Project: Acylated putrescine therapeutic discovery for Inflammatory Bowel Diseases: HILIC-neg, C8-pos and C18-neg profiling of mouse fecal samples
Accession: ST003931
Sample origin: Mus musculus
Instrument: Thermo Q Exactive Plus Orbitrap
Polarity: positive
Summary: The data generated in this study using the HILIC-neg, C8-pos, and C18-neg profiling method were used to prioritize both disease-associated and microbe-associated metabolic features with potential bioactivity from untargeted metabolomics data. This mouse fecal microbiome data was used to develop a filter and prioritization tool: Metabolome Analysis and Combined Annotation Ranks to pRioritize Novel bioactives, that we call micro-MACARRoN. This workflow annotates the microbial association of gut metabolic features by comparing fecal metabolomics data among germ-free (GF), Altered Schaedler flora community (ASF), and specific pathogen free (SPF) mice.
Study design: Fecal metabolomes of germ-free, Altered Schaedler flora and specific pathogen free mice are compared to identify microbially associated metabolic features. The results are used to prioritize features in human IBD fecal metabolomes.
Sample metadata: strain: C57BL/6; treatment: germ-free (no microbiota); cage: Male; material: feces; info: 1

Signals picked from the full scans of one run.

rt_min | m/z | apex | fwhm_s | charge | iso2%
3.17 | 477.271 | 3.2e5 | 5 | 1 | -
3.18 | 227.126 | 2.3e5 | 7 | - | -
3.19 | 606.257 | 3.8e5 | 3 | 1 | -
3.19 | 636.268 | 7.4e5 | 3 | 1 | -
3.19 | 546.260 | 4.6e5 | 3 | 1 | -
3.20 | 458.296 | 3.8e5 | 5 | 1 | -
3.20 | 320.279 | 3.1e5 | 4 | - | -
3.20 | 598.252 | 1.8e5 | 3 | 1 | -
3.21 | 377.280 | 3.1e5 | 6 | 1 | -
3.22 | 567.281 | 5.0e5 | 6 | 1 | -
3.22 | 242.175 | 1.7e5 | 7 | - | -
3.22 | 392.218 | 5.5e5 | 3 | 1 | -
3.22 | 345.188 | 4.8e5 | 6 | 1 | -
3.22 | 561.330 | 3.4e5 | 5 | 1 | -
3.22 | 380.218 | 2.0e5 | 3 | 1 | -
3.23 | 302.196 | 2.1e5 | 7 | 1 | -
3.24 | 505.265 | 3.0e5 | 3 | 1 | -
3.25 | 398.239 | 3.2e5 | 5 | 1 | -
3.25 | 502.322 | 2.7e5 | 4 | 1 | -
3.26 | 531.310 | 6.1e5 | 3 | 1 | -
3.27 | 616.222 | 2.7e5 | 3 | 1 | -
3.27 | 238.141 | 3.1e5 | 4 | 1 | -
3.28 | 327.141 | 7.7e5 | 8 | 1 | -
3.28 | 277.128 | 4.2e5 | 5 | 1 | -
3.28 | 442.265 | 2.6e5 | 5 | 1 | -
3.28 | 546.349 | 1.8e5 | 4 | 1 | -
3.29 | 384.259 | 5.3e5 | 5 | 1 | -
3.29 | 426.202 | 3.0e5 | 3 | 1 | -
3.29 | 507.273 | 3.8e5 | 3 | 1 | -
3.29 | 336.201 | 3.4e5 | 11 | - | -
3.30 | 254.173 | 6.8e5 | 4 | 1 | -
3.30 | 450.234 | 2.5e5 | 4 | 1 | -
3.30 | 490.337 | 2.2e5 | 3 | 1 | -
3.30 | 455.225 | 1.8e5 | 10 | 1 | -
3.31 | 309.227 | 2.1e5 | 5 | 1 | -
3.31 | 341.157 | 1.8e5 | 8 | 1 | -
3.31 | 546.294 | 2.7e5 | 4 | - | -
3.31 | 322.186 | 2.4e5 | 7 | - | -
3.31 | 695.379 | 1.7e5 | 7 | 1 | -
3.33 | 268.188 | 6.5e5 | 13 | 1 | -
3.33 | 261.110 | 3.4e5 | 8 | 1 | -
3.33 | 528.317 | 1.7e5 | 3 | 1 | -
3.33 | 302.937 | 1.6e5 | 152 | - | -
3.33 | 428.286 | 9.1e5 | 4 | 1 | -
3.35 | 651.360 | 6.5e5 | 5 | 1 | 12
3.35 | 476.358 | 2.4e5 | 3 | 1 | -
3.35 | 538.231 | 1.7e5 | 3 | - | -
3.35 | 549.137 | 1.7e5 | 5 | 1 | -
3.36 | 704.350 | 2.7e5 | 3 | 1 | -
3.36 | 243.206 | 1.9e5 | 3 | - | -
3.36 | 472.312 | 7.8e5 | 4 | 1 | -
3.36 | 567.318 | 6.5e5 | 4 | 1 | 7
3.36 | 376.233 | 1.8e5 | 12 | - | -
3.37 | 318.191 | 4.0e5 | 6 | 1 | -
3.37 | 412.254 | 2.5e5 | 6 | - | -
3.37 | 561.291 | 2.0e5 | 6 | 1 | -
3.38 | 238.178 | 2.9e5 | 10 | 1 | -
3.38 | 509.289 | 2.1e5 | 3 | 1 | -
3.38 | 334.295 | 2.0e5 | 3 | 1 | -
3.39 | 385.183 | 2.5e5 | 9 | - | -
3.39 | 686.339 | 2.3e5 | 3 | 1 | -
3.39 | 516.338 | 4.9e5 | 4 | 1 | -
3.39 | 635.200 | 2.2e5 | 3 | 1 | -
3.40 | 618.369 | 1.0e6 | 4 | 1 | 9
3.40 | 529.294 | 2.8e5 | 3 | 1 | -
3.40 | 585.230 | 2.1e5 | 2 | 1 | -
3.42 | 573.291 | 5.4e5 | 3 | 1 | -
3.42 | 560.364 | 3.1e5 | 3 | - | -
3.42 | 523.255 | 3.0e5 | 4 | 1 | -
3.42 | 595.274 | 2.0e5 | 3 | - | -
3.42 | 625.284 | 7.6e5 | 2 | 1 | 13
3.42 | 662.201 | 4.9e5 | 4 | 1 | -
3.42 | 604.334 | 4.5e5 | 3 | 1 | -
3.42 | 369.225 | 3.3e5 | 4 | - | -
3.42 | 547.312 | 2.7e5 | 4 | - | -
3.42 | 584.308 | 2.0e5 | 6 | 1 | -
3.42 | 367.210 | 1.9e5 | 17 | - | -
3.43 | 651.229 | 7.0e5 | 3 | 1 | -
3.43 | 583.311 | 1.8e5 | 3 | - | -
3.43 | 583.275 | 1.7e5 | 3 | 1 | -
3.43 | 462.267 | 1.0e6 | 3 | 1 | -
3.43 | 630.308 | 9.5e5 | 2 | 2 | -
3.43 | 656.184 | 6.1e5 | 4 | 1 | -
3.43 | 561.327 | 5.2e5 | 2 | 1 | -
3.43 | 520.270 | 5.1e5 | 3 | 1 | -
3.43 | 596.256 | 3.7e5 | 4 | 1 | -
3.43 | 640.219 | 3.6e5 | 4 | 1 | -
3.43 | 635.265 | 2.8e5 | 3 | 1 | -
3.43 | 515.314 | 2.5e5 | 4 | 1 | -
3.43 | 724.171 | 2.0e5 | 4 | 1 | -
3.43 | 599.344 | 1.9e5 | 3 | 1 | -
3.43 | 392.288 | 1.9e5 | 195 | - | -
3.44 | 403.230 | 9.7e5 | 4 | 1 | -
3.44 | 542.252 | 6.4e5 | 4 | 1 | -
3.44 | 557.297 | 3.6e5 | 3 | 1 | -
3.44 | 610.371 | 2.3e5 | 3 | - | -
3.44 | 232.191 | 2.1e5 | 6 | - | -
3.44 | 271.190 | 1.9e5 | 5 | - | -
3.44 | 346.222 | 1.9e5 | 11 | - | -
3.44 | 555.281 | 7.0e5 | 6 | 1 | -
3.44 | 456.281 | 5.3e5 | 3 | 1 | -
3.44 | 438.285 | 5.0e5 | 3 | - | -
3.44 | 604.389 | 1.9e5 | 3 | - | -
3.44 | 596.344 | 7.3e5 | 3 | 1 | -
3.44 | 580.350 | 3.1e5 | 3 | - | -
3.44 | 380.228 | 3.0e5 | 10 | - | -
3.44 | 577.263 | 2.9e5 | 5 | - | -
3.44 | 434.275 | 1.8e5 | 8 | - | -
3.45 | 314.232 | 4.6e5 | 3 | 1 | -
3.45 | 225.110 | 1.8e5 | 4 | - | -
3.45 | 533.237 | 4.8e5 | 3 | 1 | -
3.45 | 553.339 | 4.2e5 | 6 | 1 | -
3.46 | 230.175 | 7.6e5 | 3 | - | -
3.46 | 607.274 | 7.0e5 | 5 | 1 | -
3.46 | 621.363 | 3.7e5 | 3 | - | -
3.47 | 242.175 | 1.7e5 | 6 | - | -
3.48 | 538.281 | 6.2e5 | 3 | 1 | 12
3.48 | 560.263 | 3.9e5 | 3 | 1 | -
3.48 | 554.246 | 2.0e5 | 3 | 1 | -
3.48 | 410.221 | 3.8e5 | 5 | 1 | -
3.49 | 363.218 | 2.2e5 | 5 | 1 | -
3.49 | 537.270 | 2.0e5 | 4 | - | -
3.49 | 420.259 | 1.8e5 | 15 | - | -
3.49 | 229.143 | 1.7e5 | 7 | - | -
3.50 | 261.110 | 3.0e5 | 5 | - | -
3.50 | 236.162 | 2.4e5 | 3 | - | -
3.50 | 384.295 | 1.7e5 | 4 | - | -
3.50 | 436.254 | 1.6e5 | 12 | - | -
3.52 | 312.215 | 2.1e5 | 11 | - | -
3.52 | 530.354 | 9.1e5 | 3 | 1 | 6
3.52 | 538.303 | 6.1e5 | 3 | 1 | 8
3.52 | 238.178 | 5.2e5 | 3 | 1 | -
3.52 | 567.281 | 5.1e5 | 8 | 1 | -
3.52 | 298.178 | 4.1e5 | 5 | - | -
3.52 | 318.275 | 2.7e5 | 6 | - | -
3.52 | 362.217 | 7.2e5 | 13 | - | -
3.53 | 348.311 | 2.4e5 | 6 | - | -
3.53 | 543.281 | 3.8e5 | 3 | 1 | -
3.53 | 501.270 | 2.3e5 | 4 | 1 | -
3.54 | 496.303 | 2.0e5 | 8 | - | -
3.54 | 676.412 | 5.9e5 | 3 | 1 | 10
3.54 | 574.380 | 5.5e5 | 3 | 1 | -
3.54 | 500.249 | 5.5e5 | 3 | 1 | -
3.54 | 279.093 | 2.9e5 | 4 | - | -
3.54 | 454.301 | 2.9e5 | 4 | 1 | -
3.55 | 223.169 | 2.0e5 | 37 | - | -
3.55 | 494.258 | 1.9e5 | 3 | 1 | -
3.56 | 488.249 | 1.8e5 | 3 | - | -
3.56 | 246.243 | 1.0e6 | 3 | 1 | -
3.56 | 618.406 | 3.2e5 | 4 | 1 | -
3.56 | 255.158 | 1.9e5 | 17 | - | -
3.56 | 633.349 | 1.7e5 | 4 | 1 | -
3.57 | 254.173 | 3.2e5 | 3 | - | -
3.57 | 241.141 | 3.0e5 | 9 | - | -
3.57 | 232.191 | 2.8e5 | 3 | - | -
3.57 | 386.290 | 2.8e5 | 3 | 1 | -
3.57 | 298.199 | 6.6e5 | 7 | 1 | -
3.57 | 470.296 | 3.1e5 | 6 | - | -
3.57 | 662.432 | 1.9e5 | 3 | 1 | -
3.57 | 532.294 | 1.7e5 | 3 | - | -
3.57 | 535.305 | 2.5e5 | 3 | 1 | -
3.57 | 603.302 | 2.2e5 | 3 | 1 | -
3.58 | 225.196 | 2.7e5 | 3 | - | -
3.58 | 427.267 | 2.3e5 | 6 | 1 | -
3.58 | 326.232 | 7.7e5 | 3 | 1 | -
3.58 | 460.290 | 3.0e5 | 9 | - | -
3.58 | 308.222 | 2.3e5 | 3 | 1 | -
3.59 | 461.272 | 5.0e5 | 4 | - | -
3.59 | 514.323 | 2.7e5 | 3 | - | -
3.59 | 458.275 | 2.4e5 | 3 | 1 | -
3.59 | 237.148 | 1.9e5 | 33 | - | -
3.59 | 386.254 | 1.0e6 | 5 | 1 | -
3.59 | 439.290 | 8.0e5 | 3 | 1 | -
3.59 | 498.325 | 2.4e5 | 2 | 1 | -
3.59 | 377.193 | 2.0e5 | 3 | - | -
3.60 | 527.285 | 1.9e5 | 3 | - | -
3.60 | 358.258 | 1.7e5 | 4 | - | -
3.60 | 369.226 | 2.4e5 | 6 | - | -
3.61 | 359.269 | 2.4e5 | 3 | 1 | -
3.61 | 393.275 | 2.0e5 | 3 | 1 | -
3.61 | 384.274 | 3.6e5 | 7 | 1 | -
3.61 | 310.199 | 2.6e5 | 4 | - | -
3.61 | 311.222 | 2.5e5 | 5 | 1 | -
3.61 | 347.243 | 2.5e5 | 3 | - | -
3.61 | 514.265 | 2.0e5 | 3 | - | -
3.61 | 255.195 | 1.7e5 | 8 | - | -
3.61 | 256.190 | 2.8e5 | 4 | - | -
3.61 | 509.356 | 2.7e5 | 2 | 1 | -
3.61 | 241.180 | 2.3e5 | 4 | - | -
3.62 | 597.287 | 1.1e6 | 3 | 1 | 10
3.62 | 401.337 | 4.4e5 | 3 | 1 | -
3.62 | 464.283 | 2.8e5 | 4 | 1 | -
3.62 | 517.331 | 2.4e5 | 3 | 1 | -
3.62 | 423.319 | 2.3e5 | 4 | 1 | -
3.62 | 525.388 | 1.8e5 | 2 | - | -
3.63 | 460.244 | 1.1e6 | 10 | 1 | -
3.63 | 298.178 | 5.4e5 | 4 | - | -
3.63 | 700.333 | 2.6e5 | 3 | 1 | -
3.63 | 277.143 | 2.2e5 | 9 | - | -
3.63 | 318.275 | 3.2e5 | 4 | - | -
3.63 | 279.093 | 2.7e5 | 2 | 1 | -
3.63 | 722.315 | 1.7e5 | 3 | - | -
3.64 | 243.195 | 7.0e5 | 3 | 1 | -
3.64 | 498.289 | 4.0e5 | 3 | - | -
3.64 | 480.278 | 3.3e5 | 3 | - | -
3.64 | 510.272 | 2.5e5 | 4 | 1 | -
3.64 | 442.338 | 2.0e5 | 4 | - | -
3.64 | 541.419 | 1.8e5 | 2 | 1 | -
3.64 | 434.275 | 1.7e5 | 3 | - | -
3.64 | 563.290 | 5.2e5 | 5 | - | -
3.65 | 487.288 | 5.8e5 | 3 | 1 | -
3.65 | 257.222 | 2.2e5 | 3 | - | -
3.65 | 588.395 | 8.2e5 | 3 | 1 | 7
3.65 | 383.167 | 3.1e5 | 6 | 1 | -
3.65 | 537.321 | 2.9e5 | 3 | 1 | -
3.65 | 234.185 | 2.6e5 | 3 | - | -
3.65 | 448.254 | 1.9e5 | 21 | - | -
3.65 | 325.248 | 1.8e5 | 3 | - | -
3.65 | 455.262 | 4.2e5 | 3 | 1 | -
3.65 | 383.243 | 3.7e5 | 3 | 1 | -
3.65 | 450.306 | 2.3e5 | 3 | - | -
3.65 | 564.293 | 1.6e5 | 4 | - | -
3.66 | 230.211 | 2.2e5 | 2 | - | -
3.66 | 632.422 | 4.6e5 | 3 | 1 | -
3.66 | 734.454 | 2.6e5 | 3 | 1 | -
3.67 | 242.175 | 5.6e5 | 9 | - | -
3.67 | 676.448 | 3.0e5 | 3 | 1 | -
3.67 | 332.162 | 1.7e5 | 6 | - | -
3.67 | 512.343 | 5.5e5 | 3 | 1 | -
3.67 | 392.210 | 2.3e5 | 6 | - | -
3.67 | 360.047 | 1.6e5 | 3 | - | -
3.68 | 251.000 | 9.2e5 | 3 | 1 | 61
3.68 | 348.990 | 2.2e5 | 3 | - | -
3.68 | 350.987 | 2.0e5 | 3 | - | -
3.68 | 358.050 | 1.8e5 | 3 | - | -
3.68 | 555.317 | 1.6e5 | 5 | - | -
3.69 | 528.338 | 2.6e5 | 6 | 1 | -
3.69 | 348.274 | 2.4e5 | 5 | 1 | -
3.69 | 414.248 | 2.1e5 | 4 | - | -
3.69 | 386.253 | 1.1e6 | 3 | 1 | -
3.69 | 562.304 | 2.7e5 | 3 | - | -
3.69 | 279.216 | 2.6e5 | 3 | - | -
3.69 | 301.198 | 2.8e5 | 3 | - | -
3.69 | 353.230 | 2.1e5 | 8 | - | -
3.70 | 386.290 | 2.5e5 | 3 | 1 | -
3.71 | 542.284 | 2.9e5 | 7 | - | -
3.71 | 399.262 | 4.3e5 | 4 | - | -
3.71 | 390.358 | 2.8e5 | 5 | 1 | -
3.71 | 615.338 | 2.0e5 | 3 | - | -
3.72 | 377.280 | 9.2e5 | 3 | 1 | -
3.72 | 416.300 | 2.1e5 | 4 | 1 | -
3.72 | 249.146 | 1.7e5 | 8 | - | -
3.72 | 417.272 | 1.0e6 | 3 | 1 | -
3.72 | 383.267 | 7.0e5 | 3 | - | -
3.72 | 497.332 | 2.7e5 | 3 | 1 | -
3.72 | 573.328 | 2.1e5 | 3 | - | -
3.72 | 316.259 | 1.8e5 | 3 | - | -
3.72 | 249.206 | 1.8e5 | 4 | - | -
3.73 | 259.210 | 7.5e5 | 3 | 1 | -
3.73 | 585.328 | 6.3e5 | 3 | 1 | -
3.73 | 528.317 | 4.9e5 | 3 | 1 | -
3.73 | 519.314 | 3.8e5 | 4 | 1 | -
3.73 | 597.328 | 7.4e5 | 3 | 1 | -
3.73 | 225.091 | 1.8e5 | 6 | - | -
3.73 | 417.252 | 1.8e5 | 2 | - | -
3.73 | 489.279 | 9.6e5 | 7 | 1 | -
3.73 | 553.338 | 4.8e5 | 7 | 1 | -
3.73 | 553.294 | 1.8e5 | 3 | - | -
3.74 | 573.291 | 1.9e5 | 3 | - | -
3.74 | 602.411 | 1.0e6 | 3 | 1 | -
3.74 | 240.196 | 7.5e5 | 13 | - | -
3.75 | 223.064 | 8.9e5 | 3 | - | -
3.75 | 399.322 | 4.5e5 | 3 | 1 | -
3.75 | 359.189 | 3.8e5 | 3 | - | -
3.75 | 377.199 | 1.9e5 | 2 | - | -
3.75 | 231.159 | 1.9e5 | 3 | - | -
3.75 | 619.310 | 1.7e5 | 3 | 1 | -
3.75 | 376.342 | 1.6e5 | 5 | - | -
3.75 | 646.437 | 6.8e5 | 3 | 1 | 9
3.75 | 421.304 | 4.2e5 | 3 | 1 | -
3.75 | 263.056 | 2.7e5 | 3 | - | -
3.75 | 399.181 | 2.5e5 | 3 | - | -
3.76 | 317.172 | 1.0e6 | 5 | - | -
3.76 | 538.281 | 7.0e5 | 3 | 1 | -
3.76 | 405.309 | 5.7e5 | 3 | 1 | -
3.76 | 510.257 | 4.8e5 | 4 | 1 | -
3.76 | 560.263 | 4.2e5 | 3 | 1 | -
3.76 | 474.295 | 2.6e5 | 3 | 1 | -
3.76 | 498.288 | 9.5e5 | 3 | 1 | -
3.76 | 480.278 | 7.5e5 | 3 | 1 | -
3.76 | 462.267 | 4.0e5 | 3 | 1 | -
3.76 | 311.185 | 3.0e5 | 8 | - | -
3.76 | 554.246 | 2.6e5 | 2 | 1 | -
3.76 | 414.248 | 2.2e5 | 3 | - | -
3.77 | 569.334 | 5.1e5 | 3 | 1 | -
3.77 | 263.125 | 4.3e5 | 3 | - | -
3.77 | 690.463 | 3.8e5 | 3 | 1 | -
3.77 | 283.189 | 2.1e5 | 9 | - | -
3.77 | 253.141 | 1.9e5 | 3 | - | -
3.77 | 500.379 | 1.6e5 | 3 | - | -
3.77 | 397.306 | 3.8e5 | 8 | 1 | -
3.77 | 309.205 | 2.6e5 | 16 | - | -
3.77 | 398.275 | 2.3e5 | 3 | - | -
3.77 | 414.321 | 4.5e5 | 3 | 1 | -
3.77 | 227.200 | 4.2e5 | 7 | 1 | -
3.77 | 516.280 | 2.3e5 | 3 | 1 | -
3.77 | 376.261 | 2.1e5 | 3 | 2 | -
3.78 | 359.327 | 4.6e5 | 3 | 1 | -
3.78 | 570.384 | 4.4e5 | 3 | 1 | -
3.78 | 295.190 | 2.3e5 | 7 | - | -
3.78 | 563.336 | 2.2e5 | 3 | 1 | -
3.78 | 374.199 | 2.1e5 | 3 | - | -
3.79 | 242.284 | 7.6e5 | 3 | 1 | -
3.79 | 371.240 | 4.8e5 | 3 | 1 | -
3.79 | 339.214 | 2.4e5 | 3 | - | -
3.79 | 366.264 | 2.4e5 | 3 | 1 | -
3.80 | 332.290 | 7.7e5 | 4 | 1 | -
3.80 | 305.279 | 3.1e5 | 3 | - | -
3.80 | 586.379 | 1.8e5 | 5 | 1 | -
3.80 | 238.144 | 1.7e5 | 5 | - | -
3.80 | 253.180 | 6.3e5 | 5 | 1 | -
3.80 | 342.264 | 3.2e5 | 4 | 1 | -
3.80 | 225.149 | 3.0e5 | 7 | 1 | -
3.80 | 237.185 | 2.6e5 | 21 | - | -
3.80 | 285.206 | 2.5e5 | 11 | - | -
3.80 | 318.176 | 2.2e5 | 5 | - | -
3.81 | 243.159 | 4.3e5 | 6 | 1 | -
3.81 | 425.337 | 2.5e5 | 6 | - | -
3.81 | 273.206 | 2.5e5 | 4 | - | -
3.81 | 307.247 | 1.9e5 | 3 | - | -
3.81 | 473.264 | 1.9e5 | 3 | 1 | -
3.81 | 544.294 | 2.3e5 | 3 | 1 | -
3.81 | 299.221 | 2.0e5 | 14 | - | -
3.81 | 318.300 | 6.0e5 | 3 | 1 | -
3.81 | 227.161 | 5.6e5 | 4 | 1 | -
3.82 | 577.356 | 2.8e5 | 3 | 1 | -
3.82 | 256.299 | 2.5e5 | 3 | - | -
3.82 | 363.300 | 7.1e5 | 3 | 1 | -
3.83 | 616.426 | 1.1e6 | 3 | 1 | -
3.83 | 454.316 | 3.8e5 | 3 | 1 | -
3.83 | 442.316 | 2.6e5 | 3 | 1 | -
3.83 | 589.300 | 2.5e5 | 4 | - | -
3.83 | 407.233 | 2.1e5 | 2 | - | -
3.84 | 660.453 | 7.3e5 | 3 | 1 | -
3.84 | 564.320 | 2.8e5 | 3 | 1 | -
3.84 | 240.165 | 2.5e5 | 6 | - | -
3.84 | 403.293 | 7.6e5 | 6 | 1 | -
3.84 | 555.310 | 5.9e5 | 3 | 1 | -
3.84 | 272.258 | 5.6e5 | 6 | 1 | -
3.84 | 301.293 | 3.9e5 | 7 | - | -
3.84 | 301.285 | 3.0e5 | 7 | 1 | -
3.84 | 452.243 | 2.0e5 | 5 | 1 | -
3.84 | 261.180 | 1.7e5 | 5 | - | -
3.85 | 704.479 | 4.6e5 | 3 | 1 | -
3.85 | 299.162 | 3.8e5 | 3 | 1 | -
3.85 | 308.222 | 2.6e5 | 6 | 1 | -
3.85 | 432.368 | 2.1e5 | 8 | 1 | -
3.85 | 748.505 | 2.0e5 | 3 | 1 | -
3.85 | 229.143 | 1.8e5 | 5 | - | -
3.85 | 254.211 | 1.1e6 | 3 | 1 | -
3.85 | 365.316 | 4.5e5 | 3 | 1 | -
3.85 | 290.269 | 3.7e5 | 2 | 1 | -
3.85 | 405.283 | 3.7e5 | 3 | 2 | -
3.85 | 383.269 | 3.7e5 | 3 | 2 | -
3.85 | 409.256 | 3.4e5 | 7 | - | -
3.85 | 347.306 | 3.2e5 | 3 | - | -
3.85 | 268.227 | 2.3e5 | 7 | - | -
3.85 | 603.318 | 2.1e5 | 2 | - | -
3.85 | 367.332 | 1.8e5 | 5 | - | -
3.85 | 449.309 | 1.8e5 | 3 | 2 | -
3.86 | 272.222 | 8.3e5 | 3 | 1 | -
3.86 | 243.195 | 6.0e5 | 3 | 1 | -
3.86 | 386.290 | 3.3e5 | 3 | - | -
3.86 | 427.296 | 3.2e5 | 3 | 2 | -
3.86 | 269.211 | 2.4e5 | 27 | - | -
3.87 | 385.342 | 9.1e5 | 3 | 1 | -
3.87 | 312.193 | 4.6e5 | 4 | - | -
3.87 | 407.324 | 3.5e5 | 3 | 1 | -
3.87 | 305.280 | 3.2e5 | 3 | - | -
3.87 | 227.211 | 2.1e5 | 3 | - | -
3.87 | 444.295 | 3.3e5 | 3 | 1 | -
3.87 | 644.421 | 1.6e5 | 5 | 1 | -
3.88 | 628.426 | 3.3e5 | 3 | 1 | -
3.88 | 327.078 | 9.3e5 | 5 | - | -
3.88 | 310.235 | 9.0e5 | 3 | 1 | -
3.88 | 410.290 | 6.1e5 | 4 | 1 | -
3.88 | 372.347 | 5.6e5 | 9 | 1 | -
3.88 | 256.263 | 3.6e5 | 10 | - | -
3.88 | 278.209 | 2.4e5 | 8 | - | -
3.88 | 550.340 | 1.7e5 | 5 | - | -
3.89 | 359.182 | 1.9e5 | 5 | - | -
3.89 | 297.242 | 6.0e5 | 3 | 1 | -
3.89 | 279.231 | 5.3e5 | 3 | 1 | -
3.89 | 337.235 | 3.4e5 | 4 | - | -
3.90 | 315.253 | 3.6e5 | 3 | - | -
3.90 | 425.337 | 3.8e5 | 3 | 1 | -
3.90 | 463.306 | 1.7e5 | 2 | - | -
3.91 | 344.279 | 9.0e5 | 3 | 1 | -
3.91 | 355.211 | 4.8e5 | 3 | 1 | -
3.91 | 444.332 | 3.1e5 | 2 | 1 | -
